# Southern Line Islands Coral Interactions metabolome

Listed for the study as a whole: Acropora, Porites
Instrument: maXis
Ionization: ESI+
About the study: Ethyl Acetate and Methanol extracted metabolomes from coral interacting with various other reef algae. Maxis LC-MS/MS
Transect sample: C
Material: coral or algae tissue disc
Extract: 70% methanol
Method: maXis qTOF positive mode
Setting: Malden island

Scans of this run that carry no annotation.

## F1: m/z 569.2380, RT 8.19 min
> 569.230 <100%>
> 226.945 <71%>
> 221.114 <60%>
> 411.196 <58%>
> 298.133 <57%>
> 317.210 <55%>
> 393.282 <54%>
> 186.142 <53%>
> 181.050 <51%>
> 333.187 <51%>
> 354.236 <51%>
> 226.170 <50%>
> 323.209 <50%>
> 420.433 <50%>

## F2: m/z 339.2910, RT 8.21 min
> 107.047 <100%>
> 139.079 <98%>
> 161.059 <93%>
> 175.080 <91%>
> 111.043 <84%>
> 195.121 <84%>
> 153.023 <82%>
> 125.058 <81%>
> 140.083 <81%>
> 337.163 <81%>
> 209.077 <79%>
> 321.164 <77%>
> 297.210 <75%>
> 140.015 <74%>

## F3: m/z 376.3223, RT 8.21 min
> 98.985 <100%>
> 376.318 <85%>
> 155.010 <40%>
> 299.093 <39%>
> 205.139 <37%>
> 311.128 <35%>
> 330.230 <35%>
> 166.996 <35%>
> 109.064 <34%>
> 281.211 <34%>
> 85.923 <32%>
> 118.092 <32%>
> 363.227 <31%>
> 311.198 <30%>

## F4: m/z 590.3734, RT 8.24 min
> 590.370 <100%>
> 277.172 <54%>
> 587.423 <48%>
> 223.095 <36%>
> 588.417 <30%>
> 588.344 <29%>
> 216.103 <27%>
> 339.281 <25%>
> 485.219 <25%>
> 452.342 <24%>
> 277.148 <23%>
> 288.072 <23%>
> 529.438 <23%>
> 445.332 <23%>

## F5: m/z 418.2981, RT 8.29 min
> 418.293 <100%>
> 149.027 <76%>
> 185.811 <59%>
> 363.216 <51%>
> 153.058 <50%>
> 373.272 <47%>
> 123.114 <46%>
> 107.047 <44%>
> 151.070 <43%>
> 130.997 <41%>
> 249.190 <41%>
> 111.008 <40%>
> 321.282 <40%>
> 291.213 <39%>

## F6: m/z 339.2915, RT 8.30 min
> 119.086 <100%>
> 127.011 <85%>
> 245.147 <84%>
> 100.970 <82%>
> 121.064 <82%>
> 200.149 <82%>
> 209.157 <80%>
> 302.243 <80%>
> 156.851 <79%>
> 186.084 <79%>
> 235.139 <79%>
> 110.057 <75%>
> 131.083 <75%>
> 167.065 <74%>

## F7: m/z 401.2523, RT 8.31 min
> 299.226 <100%>
> 373.263 <71%>
> 281.217 <63%>
> 317.237 <63%>
> 109.101 <50%>
> 125.060 <49%>
> 159.117 <48%>
> 187.000 <45%>
> 205.024 <45%>
> 170.010 <43%>
> 189.091 <43%>
> 282.143 <43%>
> 294.233 <43%>
> 337.240 <43%>

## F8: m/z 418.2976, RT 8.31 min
> 153.058 <100%>
> 169.090 <71%>
> 172.129 <66%>
> 306.178 <66%>
> 331.207 <66%>
> 305.133 <65%>
> 167.984 <63%>
> 149.068 <62%>
> 299.041 <62%>
> 400.081 <62%>
> 148.119 <60%>
> 249.108 <60%>
> 304.150 <60%>
> 362.222 <60%>

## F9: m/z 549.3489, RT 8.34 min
> 549.341 <100%>
> 437.215 <60%>
> 547.355 <50%>
> 547.429 <48%>
> 225.067 <36%>
> 547.289 <34%>
> 304.156 <29%>
> 276.157 <28%>
> 378.235 <28%>
> 438.222 <26%>
> 489.324 <26%>
> 547.479 <24%>
> 546.394 <22%>
> 336.294 <22%>

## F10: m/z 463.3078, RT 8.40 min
> 461.368 <100%>
> 461.310 <94%>
> 190.121 <79%>
> 443.348 <79%>
> 313.209 <67%>
> 443.320 <63%>
> 444.347 <61%>
> 359.308 <56%>
> 365.157 <54%>
> 383.026 <54%>
> 233.111 <50%>
> 337.094 <50%>
> 139.032 <50%>
> 153.083 <49%>

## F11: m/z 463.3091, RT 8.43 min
> 463.304 <100%>
> 233.135 <60%>
> 461.356 <54%>
> 373.339 <48%>
> 123.103 <42%>
> 351.179 <42%>
> 444.374 <39%>
> 236.139 <37%>
> 346.286 <36%>
> 127.108 <35%>
> 294.140 <35%>
> 461.282 <34%>
> 389.263 <33%>
> 221.046 <32%>

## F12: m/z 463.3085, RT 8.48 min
> 463.302 <100%>
> 351.175 <37%>
> 443.350 <33%>
> 461.334 <27%>
> 250.143 <26%>
> 399.373 <25%>
> 461.274 <23%>
> 261.150 <22%>
> 387.283 <21%>
> 191.110 <20%>
> 325.165 <18%>
> 124.123 <17%>
> 146.066 <17%>
> 403.283 <17%>
